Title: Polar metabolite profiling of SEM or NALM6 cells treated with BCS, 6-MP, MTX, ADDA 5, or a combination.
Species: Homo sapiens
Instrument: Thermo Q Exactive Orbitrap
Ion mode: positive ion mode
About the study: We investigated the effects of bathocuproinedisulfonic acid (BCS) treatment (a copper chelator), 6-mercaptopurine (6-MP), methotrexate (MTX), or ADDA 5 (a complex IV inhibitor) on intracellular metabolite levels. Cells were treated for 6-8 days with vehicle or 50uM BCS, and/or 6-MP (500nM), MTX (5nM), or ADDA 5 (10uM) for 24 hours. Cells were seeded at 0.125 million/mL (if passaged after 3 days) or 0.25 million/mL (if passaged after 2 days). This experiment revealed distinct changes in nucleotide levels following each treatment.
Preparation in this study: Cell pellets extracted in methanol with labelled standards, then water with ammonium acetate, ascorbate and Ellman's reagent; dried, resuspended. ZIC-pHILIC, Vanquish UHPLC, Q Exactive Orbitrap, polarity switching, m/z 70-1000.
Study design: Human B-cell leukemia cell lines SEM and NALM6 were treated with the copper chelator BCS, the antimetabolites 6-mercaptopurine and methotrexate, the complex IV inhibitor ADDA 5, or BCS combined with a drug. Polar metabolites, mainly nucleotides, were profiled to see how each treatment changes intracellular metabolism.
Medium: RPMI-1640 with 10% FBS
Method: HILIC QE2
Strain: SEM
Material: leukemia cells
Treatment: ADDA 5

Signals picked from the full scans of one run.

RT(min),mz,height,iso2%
3.82,272.087,2.5e5,-
3.82,337.048,1.5e5,-
3.82,769.589,9.4e4,-
3.84,328.112,1.7e5,-
3.84,744.588,1.6e5,-
3.84,294.115,1.3e5,-
3.84,191.164,1.3e5,-
3.84,381.020,1.3e5,-
3.84,316.102,1.1e5,-
3.87,255.097,4.1e5,-
3.87,178.050,1.7e5,-
3.87,256.969,1.7e5,-
3.87,299.123,1.6e5,-
3.87,216.100,1.2e5,-
3.87,310.102,1.1e5,-
3.89,153.066,7.3e5,-
3.89,446.003,6.1e5,-
3.89,306.006,4.6e5,-
3.89,133.079,1.5e5,-
3.89,160.060,1.3e5,-
3.89,190.107,1.3e5,-
3.89,172.133,9.7e4,-
3.89,175.148,8.8e4,-
3.92,342.027,1.0e6,-
3.92,213.059,1.5e5,-
3.92,441.160,1.5e5,-
3.92,365.091,1.5e5,-
3.92,84.508,1.3e5,-
3.92,283.078,1.3e5,-
3.94,246.060,5.5e5,-
3.94,445.727,1.5e5,-
3.94,270.315,1.4e5,-
3.94,362.156,1.3e5,-
3.94,398.118,1.2e5,-
3.94,200.103,1.0e5,-
3.96,196.060,1.1e6,-
3.96,108.068,1.7e5,-
3.96,181.991,1.6e5,-
3.96,471.123,1.5e5,-
3.96,343.134,1.3e5,-
3.96,506.256,1.2e5,-
3.99,359.053,5.3e5,-
3.99,140.034,3.2e5,-
3.99,214.118,2.6e5,-
3.99,293.076,2.5e5,-
3.99,242.065,2.0e5,-
3.99,413.082,1.7e5,-
3.99,72.044,1.4e5,-
3.99,320.097,1.3e5,-
3.99,133.079,1.2e5,-
3.99,258.094,1.1e5,-
3.99,446.220,1.1e5,-
4.01,154.050,7.9e5,-
4.01,252.107,4.4e5,-
4.01,445.935,3.8e5,-
4.01,188.092,3.0e5,-
4.01,257.187,2.6e5,-
4.01,325.020,2.0e5,-
4.01,446.227,1.4e5,-
4.01,254.113,1.2e5,-
4.01,456.124,1.0e5,-
4.04,388.087,2.5e5,-
4.04,455.120,2.1e5,-
4.04,278.086,1.2e5,-
4.04,131.060,1.1e5,-
4.04,122.079,1.0e5,-
4.04,211.169,1.0e5,-
4.06,412.935,5.8e5,-
4.06,150.112,2.5e5,-
4.06,258.107,1.4e5,-
4.06,502.243,1.2e5,-
4.06,429.954,8.8e4,-
4.08,120.068,8.8e5,-
4.08,86.060,4.8e5,-
4.08,270.096,4.8e5,-
4.08,343.105,3.7e5,-
4.08,111.493,2.4e5,-
4.08,213.160,2.0e5,-
4.08,284.294,1.5e5,-
4.08,134.079,1.4e5,-
4.08,536.166,1.2e5,-
4.08,170.068,1.0e5,-
4.08,481.941,1.0e5,-
4.11,258.074,1.1e6,-
4.11,449.980,2.5e5,-
4.11,369.110,1.4e5,-
4.11,208.169,1.3e5,-
4.11,90.108,1.2e5,-
4.11,459.974,9.9e4,-
4.11,337.112,9.8e4,-
4.13,157.097,1.0e6,-
4.13,445.952,8.1e5,-
4.13,256.966,2.4e5,-
4.13,358.124,1.6e5,-
4.13,185.075,1.3e5,-
4.13,212.164,1.1e5,-
4.13,90.547,1.1e5,-
4.16,449.968,7.6e5,-
4.16,411.944,7.2e5,-
4.16,842.950,4.5e5,-
4.16,302.106,4.4e5,-
4.16,81.045,2.8e5,-
4.16,99.055,1.7e5,-
4.16,107.060,1.6e5,-
4.16,794.603,1.4e5,-
4.16,173.056,1.1e5,-
4.16,191.066,9.2e4,-
4.18,133.076,1.0e6,-
4.18,120.068,8.9e5,-
4.18,428.950,4.8e5,-
4.18,112.039,3.9e5,-
4.18,168.089,2.3e5,-
4.18,180.077,1.2e5,-
4.18,145.086,1.1e5,-
4.18,193.158,9.4e4,-
4.20,164.055,3.6e5,-
4.20,237.087,3.5e5,-
4.20,265.062,2.7e5,-
4.20,224.103,2.4e5,-
4.20,133.079,1.9e5,-
4.20,147.080,1.3e5,-
4.20,246.097,1.2e5,-
4.20,350.156,1.2e5,-
4.20,117.102,1.2e5,-
4.20,148.087,1.2e5,-
4.20,126.078,9.8e4,-
4.20,396.037,8.5e4,-
4.23,162.076,8.0e5,-
4.23,257.054,3.0e5,-
4.23,146.045,2.8e5,-
4.23,362.156,1.4e5,-
4.25,137.071,7.0e5,-
4.25,260.084,2.9e5,-
4.25,257.183,2.0e5,-
4.25,281.139,1.3e5,-
4.25,144.079,1.1e5,-
4.28,257.090,1.0e6,-
4.28,285.053,5.5e5,-
4.28,155.045,4.0e5,-
4.28,817.931,2.2e5,-
4.28,90.108,1.6e5,-
4.28,444.125,1.4e5,-
4.28,413.783,1.3e5,-
4.28,768.586,1.1e5,-
4.28,256.129,9.6e4,-
4.30,257.058,5.4e5,-
4.30,303.070,4.2e5,-
4.30,258.061,3.5e5,-
4.30,167.045,1.7e5,-
4.30,420.318,1.2e5,-
4.30,449.030,1.2e5,-
4.30,200.055,1.1e5,-
4.32,491.982,2.9e5,-
4.32,127.032,1.9e5,-
4.32,844.947,1.5e5,-
4.32,218.138,1.4e5,-
4.32,256.069,1.3e5,-
4.32,200.184,1.3e5,-
4.32,413.942,1.3e5,-
4.32,127.050,1.2e5,-
4.32,847.904,1.2e5,-
4.32,187.079,1.1e5,-
4.32,206.102,9.4e4,-
4.35,120.068,9.0e5,-
4.35,137.071,6.7e5,-
4.35,217.082,6.6e5,-
4.35,356.108,3.0e5,-
4.35,137.059,2.7e5,-
4.35,154.073,2.5e5,-
4.35,298.103,2.5e5,-
4.35,259.128,1.6e5,-
4.35,374.126,1.4e5,-
4.35,540.038,1.4e5,-
4.35,164.082,1.3e5,-
4.35,209.153,1.1e5,-
4.35,348.064,1.0e5,-
4.37,124.087,7.3e5,-
4.37,446.010,7.2e5,-
4.37,187.071,3.3e5,-
4.37,398.976,2.5e5,-
4.37,286.139,2.1e5,-
4.37,90.108,2.0e5,-
4.37,328.122,1.8e5,-
4.37,256.970,1.7e5,-
4.37,450.972,1.6e5,-
4.37,242.113,1.5e5,-
4.37,101.071,1.5e5,-
4.37,267.061,1.4e5,-
4.37,167.085,1.3e5,-
4.37,143.085,1.2e5,-
4.37,136.087,1.1e5,-
4.37,172.133,1.0e5,-
4.37,90.218,9.4e4,-
4.40,199.071,5.5e5,-
4.40,268.092,4.9e5,-
4.40,74.060,4.4e5,-
4.40,129.104,3.5e5,-
4.40,205.090,2.5e5,-
4.40,176.092,2.3e5,-
4.40,365.090,1.2e5,-
4.40,297.134,1.2e5,-
4.40,257.102,1.2e5,-
4.40,210.133,1.1e5,-
4.40,290.240,1.0e5,-
4.40,123.091,8.7e4,-
4.42,281.099,2.7e5,-
4.42,152.090,2.2e5,-
4.42,137.034,1.7e5,-
4.42,345.128,1.6e5,-
4.42,501.135,9.5e4,-
4.44,286.091,5.9e5,-
4.44,190.107,1.2e5,-
4.44,215.091,9.2e4,-
4.44,357.092,9.1e4,-
4.47,327.118,8.1e5,-
4.47,129.104,7.1e5,-
4.47,201.050,2.8e5,-
4.47,226.071,1.4e5,-
4.47,317.097,1.2e5,-
4.49,156.065,9.4e5,-
4.49,241.081,4.8e5,-
4.49,252.098,2.7e5,-
4.49,202.107,2.4e5,-
4.49,396.960,1.7e5,-
4.49,118.082,1.0e5,-
4.49,797.623,1.0e5,-
4.49,90.218,9.9e4,-
4.49,214.084,9.4e4,-
4.49,812.611,9.1e4,-
4.52,355.004,1.6e5,-
4.52,247.088,1.1e5,-
4.52,226.118,9.7e4,-
4.54,128.034,2.2e5,-
4.54,335.006,1.2e5,-
4.54,72.044,1.2e5,-
4.54,184.108,1.2e5,-
4.54,167.034,9.3e4,-
4.54,336.325,9.3e4,-
4.54,216.100,9.3e4,-
4.57,362.079,7.0e5,-
4.57,129.066,3.1e5,-
4.57,272.076,2.2e5,-
4.57,450.973,1.3e5,-
4.57,413.098,1.3e5,-
4.57,312.114,1.2e5,-
4.57,294.115,9.2e4,-
4.57,284.076,9.1e4,-
4.59,259.092,6.1e5,-
4.59,257.094,3.1e5,-
4.59,90.108,2.2e5,-
4.59,146.081,2.0e5,-
4.59,133.079,1.7e5,-
4.59,191.164,1.2e5,-
4.59,175.079,8.7e4,-
4.61,203.055,3.3e5,-
4.61,241.155,2.7e5,-
4.61,245.095,2.5e5,-
4.61,214.082,1.6e5,-
4.61,413.779,1.2e5,-
4.61,201.082,9.5e4,-
4.61,752.555,8.6e4,-
4.64,278.086,1.1e6,-
4.64,245.113,5.4e5,-
4.64,403.004,1.4e5,-
4.64,136.039,1.2e5,-
4.64,390.102,1.2e5,-
4.64,334.112,1.2e5,-
4.64,363.083,1.1e5,-
4.64,209.153,1.0e5,-
4.64,227.085,9.5e4,-
4.66,576.004,4.6e5,-
4.66,148.087,1.8e5,-
4.66,231.116,1.7e5,-
4.66,113.023,1.5e5,-
4.66,271.044,1.4e5,-
4.66,283.078,1.2e5,-
4.66,366.984,1.1e5,-
4.69,158.045,8.7e5,-
4.69,238.082,2.6e5,-
4.69,172.141,1.8e5,-
4.69,506.255,1.2e5,-
4.71,366.242,4.1e5,-
4.71,233.113,1.6e5,-
4.71,191.081,1.1e5,-
4.71,90.547,9.3e4,-
4.73,392.090,1.4e5,-
4.73,140.034,1.2e5,-
4.73,156.085,9.8e4,-
4.73,309.126,9.0e4,-
4.78,212.103,3.6e5,-
4.78,196.108,2.1e5,-
4.78,274.092,1.6e5,-
4.78,209.092,1.6e5,-
4.78,184.097,1.1e5,-
4.78,367.246,1.1e5,-
4.78,302.098,1.0e5,-
4.78,165.996,9.0e4,-
4.81,180.065,8.6e5,-
4.81,288.090,3.7e5,-
4.81,415.037,1.8e5,-
4.81,221.092,1.4e5,-
4.81,90.547,1.0e5,-
4.81,89.060,9.8e4,-
4.81,212.164,9.3e4,-
4.81,276.107,8.5e4,-
4.83,149.064,7.0e5,-
4.83,414.059,1.1e5,-
4.83,242.113,1.1e5,-
4.83,90.218,9.4e4,-
4.85,166.050,3.0e5,-
4.85,128.107,1.7e5,-
4.85,413.784,1.7e5,-
4.85,91.054,1.2e5,-
4.85,181.061,1.1e5,-
4.88,544.033,8.9e5,-
4.88,158.090,3.2e5,-
4.88,187.108,1.8e5,-
4.88,124.087,1.7e5,-
4.88,604.057,1.4e5,-
4.88,297.134,9.6e4,-
4.90,184.060,9.3e5,-
4.90,187.180,4.2e5,-
4.90,140.079,2.1e5,-
4.90,171.103,1.8e5,-
4.90,199.116,1.7e5,-
4.90,149.060,1.7e5,-
4.90,125.097,1.4e5,-
4.90,131.049,1.3e5,-
4.90,398.117,1.0e5,-
4.90,256.129,8.7e4,-
4.93,232.100,3.3e5,-
4.93,572.085,1.4e5,-
4.93,163.112,1.3e5,-
4.93,114.072,1.2e5,-
4.93,266.113,1.1e5,-
4.95,124.085,5.7e5,-
4.95,118.065,4.6e5,-
4.95,85.028,1.3e5,-
4.95,127.098,1.2e5,-
4.95,174.057,1.1e5,-
4.95,178.118,9.1e4,-
4.95,217.140,8.9e4,-
4.97,111.081,8.0e5,-
4.97,103.054,1.7e5,-
4.97,176.107,1.3e5,-
4.97,205.071,1.1e5,-
4.97,172.133,9.5e4,-
4.97,109.074,9.4e4,-
5.00,244.081,5.0e5,-
5.00,152.107,2.0e5,-
5.00,158.081,1.1e5,-
5.00,439.063,9.7e4,-
5.00,175.116,9.3e4,-
5.02,150.055,5.7e5,-
5.02,187.071,2.7e5,-
5.02,234.060,1.2e5,-
5.02,330.081,9.0e4,-
5.05,183.076,1.0e6,-
5.05,370.273,5.1e5,-
5.05,414.050,2.3e5,-
5.05,142.063,1.9e5,-
5.05,350.156,9.7e4,-
5.07,273.119,4.2e5,-
5.07,185.056,3.1e5,-
5.07,545.035,2.2e5,-
5.07,291.118,2.1e5,-
5.10,173.038,3.8e5,-
5.10,281.139,1.1e5,-
5.10,140.070,1.0e5,-
5.10,149.060,1.0e5,-
5.10,297.134,8.9e4,-
5.12,124.063,8.3e5,-
5.12,216.086,3.9e5,-
5.12,122.060,2.2e5,-
5.12,103.039,1.9e5,-
5.12,154.097,1.7e5,-
5.12,358.368,1.1e5,-
5.12,184.080,9.4e4,-
5.14,809.897,1.2e5,-
5.14,303.118,1.2e5,-
5.14,202.095,1.0e5,-
5.14,284.294,9.8e4,-
5.14,314.134,9.0e4,-
5.14,406.015,8.8e4,-
5.17,243.061,1.0e6,-
5.17,169.069,3.4e5,-
5.17,274.103,2.8e5,-
5.17,581.009,1.0e5,-
5.19,156.085,1.9e5,-
5.22,378.074,1.8e5,-
5.22,124.039,1.8e5,-
5.22,352.016,1.6e5,-
5.22,316.122,9.2e4,-
5.24,225.087,7.4e5,9
5.24,142.050,4.7e5,-
5.24,336.092,1.8e5,-
5.24,762.591,8.8e4,-
5.26,174.089,1.5e5,-
5.26,491.104,1.4e5,-
5.26,113.034,9.6e4,-
